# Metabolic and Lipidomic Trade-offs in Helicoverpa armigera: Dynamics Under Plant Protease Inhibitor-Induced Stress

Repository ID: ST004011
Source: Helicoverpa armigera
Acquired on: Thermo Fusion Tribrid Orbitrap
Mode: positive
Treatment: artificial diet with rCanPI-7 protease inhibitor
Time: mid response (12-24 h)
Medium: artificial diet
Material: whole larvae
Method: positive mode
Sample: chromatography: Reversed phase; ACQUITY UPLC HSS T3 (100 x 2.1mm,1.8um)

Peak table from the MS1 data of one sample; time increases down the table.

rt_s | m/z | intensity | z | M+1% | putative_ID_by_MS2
945 | 899.790 | 1.5e6 | - | - |
947 | 937.820 | 3.5e6 | 1 | 64 | C59H110O6 [M+Na]+
947 | 806.797 | 2.4e6 | 1 | 56 |
947 | 911.804 | 2.1e6 | 1 | 68 |
951 | 920.865 | 6.4e6 | 1 | 66 | TG 55:1, C58H110O6 [M+NH4]+
953 | 972.896 | 1.1e7 | 1 | 67 | TG 59:3, C62H114O6 [M+NH4]+
953 | 946.881 | 9.8e6 | 1 | 66 | TG 57:2, C60H112O6 [M+NH4]+
960 | 960.896 | 5.6e7 | 1 | 67 | TG 58:2, C61H114O6 [M+NH4]+
960 | 934.880 | 3.7e7 | 1 | 62 |
960 | 986.912 | 2.9e7 | 1 | 71 | TG 60:3, C63H116O6 [M+NH4]+
960 | 939.836 | 2.7e6 | 1 | 68 | C59H112O6 [M+Na]+
962 | 965.851 | 5.3e6 | 1 | 72 | C61H114NaO6+
964 | 1012.928 | 3.5e6 | 1 | 91 |
966 | 834.828 | 3.1e6 | 1 | 60 |
966 | 991.867 | 2.6e6 | 1 | 63 | C63H116O6 [M+Na]+
968 | 948.896 | 6.2e6 | 1 | 59 | C60H118NO6+
970 | 974.912 | 6.6e6 | 1 | 67 | TG 59:2, C62H116O6 [M+NH4]+
971 | 1000.927 | 2.0e6 | 1 | 74 | TG 61:3, C64H118O6 [M+NH4]+
979 | 962.911 | 2.4e7 | 1 | 66 | TG 58:1, C61H116O6 [M+NH4]+
979 | 988.927 | 1.5e7 | 1 | 69 | TG 60:2, C63H118O6 [M+NH4]+
979 | 967.867 | 3.8e6 | 1 | 65 | C61H116NaO6+
981 | 1014.943 | 4.0e6 | 1 | 80 | TG 62:3, C65H120O6 [M+NH4]+
981 | 993.882 | 2.4e6 | 1 | 64 | C63H118NaO6+
988 | 976.927 | 2.3e6 | 1 | 65 | TG 59:1, C62H118O6 [M+NH4]+
999 | 1016.959 | 2.5e6 | 1 | 73 |
999 | 991.946 | 2.3e6 | 1 | 35 |
